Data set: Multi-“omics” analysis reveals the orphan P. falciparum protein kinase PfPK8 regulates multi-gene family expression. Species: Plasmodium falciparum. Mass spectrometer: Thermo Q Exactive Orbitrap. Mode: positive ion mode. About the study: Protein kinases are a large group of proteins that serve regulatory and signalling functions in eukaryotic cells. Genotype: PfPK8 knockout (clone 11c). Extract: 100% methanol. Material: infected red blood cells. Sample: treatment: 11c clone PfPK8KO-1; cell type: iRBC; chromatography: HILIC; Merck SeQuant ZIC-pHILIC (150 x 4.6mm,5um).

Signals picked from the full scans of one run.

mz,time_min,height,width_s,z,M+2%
414.271,12.99,1.3e5,10,-,-
199.069,13.01,4.5e5,16,-,-
215.043,13.01,1.8e5,12,-,-
307.213,13.01,1.6e5,6,-,-
419.315,13.01,1.3e5,41,-,-
440.262,13.03,4.2e5,18,-,-
205.068,13.03,3.7e5,35,-,-
159.076,13.03,2.7e5,16,-,-
124.039,13.03,2.7e5,9,-,-
190.107,13.03,1.8e5,63,-,-
143.070,13.03,1.5e5,23,-,-
217.069,13.03,1.5e5,22,-,-
113.060,13.03,1.5e5,8,-,-
313.733,13.03,1.5e5,5,-,-
442.327,13.03,1.3e5,14,-,-
234.077,13.04,3.5e5,36,-,-
340.225,13.04,2.9e5,4,-,-
177.087,13.07,9.6e5,15,-,-
434.207,13.07,1.7e5,9,-,-
667.135,13.07,1.5e5,14,-,-
320.091,13.09,7.2e5,15,1,-
342.073,13.09,2.4e5,16,-,-
193.082,13.09,1.6e5,18,-,-
115.075,13.09,1.5e5,39,-,-
333.570,13.09,1.4e5,10,-,-
340.216,13.11,4.8e5,9,-,-
230.089,13.11,4.3e5,10,-,-
313.114,13.11,3.4e5,14,-,-
441.201,13.11,2.7e5,14,-,-
340.316,13.11,2.6e5,5,-,-
252.095,13.12,2.8e5,14,-,-
270.120,13.14,8.8e5,14,1,-
666.132,13.14,5.9e5,14,-,-
220.635,13.14,3.5e5,24,-,-
296.085,13.14,2.9e5,14,-,-
490.270,13.14,1.5e5,6,-,-
688.113,13.14,1.4e5,12,-,-
200.176,13.15,1.3e6,18,1,-
649.124,13.15,1.7e5,12,-,-
412.304,13.15,1.4e5,14,-,-
340.204,13.17,2.0e5,11,-,-
366.132,13.19,2.0e5,14,-,-
513.126,13.20,7.8e5,13,1,-
664.116,13.22,1.1e6,37,-,-
648.121,13.22,5.9e5,12,-,-
686.097,13.22,1.4e5,35,-,-
233.077,13.22,1.3e5,23,-,-
512.283,13.22,1.2e5,13,-,-
489.267,13.24,9.1e5,14,-,-
472.251,13.24,7.8e5,14,1,-
162.113,13.24,7.6e5,13,-,-
257.067,13.24,7.3e5,12,2,-
324.565,13.24,5.8e5,12,2,-
129.102,13.24,3.2e5,19,-,-
348.774,13.24,2.7e5,35,-,-
333.063,13.24,2.6e5,15,-,-
302.565,13.24,1.7e5,9,-,-
229.093,13.24,1.5e5,11,-,-
194.085,13.24,1.4e5,12,-,-
85.064,13.24,1.3e5,35,-,-
518.246,13.25,2.9e5,15,1,-
378.212,13.25,1.8e5,16,-,-
503.281,13.25,1.4e5,13,1,-
123.040,13.27,1.3e5,16,-,-
300.203,13.29,2.9e5,46,-,-
371.114,13.29,1.8e5,12,-,-
146.118,13.30,6.4e5,12,-,-
332.562,13.30,6.1e5,31,-,-
160.133,13.30,5.0e5,12,-,-
550.237,13.30,2.1e5,11,-,-
275.160,13.30,2.0e5,18,-,-
90.055,13.30,1.5e5,16,-,-
665.120,13.32,3.2e5,40,-,-
100.112,13.35,2.2e5,23,-,-
352.055,13.35,1.3e5,17,-,-
224.137,13.35,1.3e5,16,-,-
203.053,13.37,3.3e5,16,-,-
255.095,13.37,2.6e5,12,-,-
495.102,13.37,1.7e5,23,-,-
446.261,13.39,9.7e5,16,1,-
632.288,13.40,5.9e5,12,1,-
198.097,13.40,5.1e5,18,-,-
654.270,13.40,2.7e5,11,-,-
327.142,13.40,2.0e5,12,-,-
311.123,13.40,1.8e5,18,-,-
479.272,13.40,1.7e5,11,-,-
223.634,13.42,6.1e5,19,-,-
340.304,13.42,4.4e5,3,-,-
362.166,13.42,2.6e5,11,-,-
331.076,13.42,2.1e5,41,-,-
768.121,13.42,1.6e5,15,-,-
314.280,13.42,1.5e5,18,-,-
346.047,13.47,6.8e5,43,-,-
340.216,13.47,5.7e5,12,2,-
156.077,13.47,5.5e5,69,-,-
490.249,13.47,4.1e5,19,-,-
180.087,13.47,4.1e5,19,-,-
172.170,13.47,3.0e5,72,-,-
216.159,13.47,2.9e5,80,-,-
220.093,13.47,2.4e5,15,-,-
677.134,13.47,2.1e5,19,-,-
453.276,13.47,1.9e5,27,-,-
294.206,13.47,1.4e5,12,-,-
130.967,13.48,3.3e5,27,-,-
571.309,13.48,2.9e5,16,-,-
308.053,13.48,2.7e5,12,-,-
261.119,13.48,2.5e5,11,-,-
307.213,13.48,1.6e5,11,-,-
132.965,13.48,1.5e5,8,-,-
145.049,13.48,1.4e5,15,-,-
655.154,13.50,5.4e5,16,1,-
386.027,13.50,3.5e5,16,-,-
334.260,13.50,1.5e5,7,-,-
371.056,13.52,2.2e5,19,-,-
392.033,13.52,2.1e5,16,-,-
195.065,13.52,1.3e5,21,-,-
820.182,13.52,1.3e5,6,-,-
348.025,13.54,8.2e5,12,-,-
717.115,13.54,4.6e5,13,1,-
220.082,13.54,2.8e5,14,-,-
212.074,13.54,2.6e5,12,-,-
269.074,13.54,2.5e5,11,-,-
285.048,13.54,1.9e5,10,-,-
162.076,13.54,1.5e5,24,-,-
350.156,13.54,1.3e5,10,-,-
559.158,13.55,8.8e5,13,1,7
245.186,13.55,3.4e5,53,-,-
340.315,13.55,2.8e5,11,-,-
385.196,13.55,2.3e5,9,-,-
112.051,13.55,2.3e5,30,-,-
100.112,13.55,2.3e5,7,-,-
237.064,13.55,2.2e5,10,-,-
175.107,13.55,1.3e5,12,-,-
150.027,13.55,1.3e5,35,-,-
98.984,13.55,1.2e5,6,-,-
136.062,13.57,1.3e6,13,1,-
250.048,13.57,6.1e5,15,-,-
247.128,13.57,4.9e5,12,-,-
134.027,13.57,3.7e5,13,-,-
97.029,13.57,3.1e5,13,-,-
274.188,13.57,2.5e5,15,-,-
136.056,13.57,2.0e5,15,-,-
87.016,13.57,1.7e5,13,-,-
196.133,13.57,1.5e5,9,-,-
426.048,13.58,4.7e5,15,1,-
732.192,13.58,4.1e5,12,1,-
1042.195,13.58,3.9e5,11,1,-
193.068,13.58,3.7e5,11,-,-
248.149,13.58,1.9e5,45,-,-
440.133,13.58,1.5e5,13,-,-
462.350,13.58,1.5e5,28,-,-
318.191,13.58,1.2e5,6,-,-
212.122,13.60,1.3e5,10,-,-
100.112,13.61,2.0e5,5,-,-
235.173,13.61,1.9e5,4,-,-
316.150,13.61,1.5e5,20,-,-
481.246,13.61,1.5e5,11,-,-
114.091,13.61,1.5e5,6,-,-
349.766,13.61,1.5e5,26,-,-
212.112,13.63,8.4e5,31,-,-
348.035,13.63,3.1e5,6,-,-
167.034,13.63,2.8e5,30,-,-
318.130,13.63,1.6e5,9,-,-
329.244,13.63,1.5e5,15,-,-
163.075,13.63,1.4e5,6,-,-
489.267,13.65,1.2e6,14,1,-
384.150,13.65,8.3e5,14,-,-
303.166,13.65,6.9e5,12,1,-
315.059,13.65,5.2e5,12,-,-
596.217,13.65,4.7e5,15,1,-
259.093,13.65,3.0e5,11,-,-
413.177,13.65,2.7e5,13,-,-
380.167,13.65,2.3e5,11,-,-
575.180,13.65,2.2e5,6,-,-
246.134,13.65,2.2e5,22,-,-
187.126,13.65,1.8e5,9,-,-
195.122,13.65,1.6e5,34,-,-
322.161,13.65,1.6e5,6,-,-
584.186,13.65,1.5e5,10,-,-
257.150,13.65,1.4e5,36,-,-
340.304,13.66,5.0e5,3,2,-
348.115,13.66,4.4e5,12,-,-
385.181,13.66,3.7e5,5,-,-
407.110,13.66,3.2e5,18,-,-
593.245,13.66,2.5e5,9,-,-
340.206,13.66,2.3e5,11,-,-
401.176,13.66,2.3e5,12,-,-
348.013,13.66,2.1e5,4,-,-
300.085,13.66,2.0e5,28,-,-
453.411,13.66,1.8e5,4,-,-
196.105,13.66,1.5e5,17,-,-
534.201,13.68,1.9e5,4,-,-
222.097,13.68,1.5e5,12,-,-
566.110,13.68,1.4e5,4,-,-
248.076,13.70,2.0e5,12,-,-
247.104,13.70,1.8e5,18,-,-
299.085,13.71,7.5e5,12,-,-
522.277,13.71,3.0e5,8,1,-
230.066,13.71,3.0e5,13,-,-
406.131,13.73,4.6e5,13,1,-
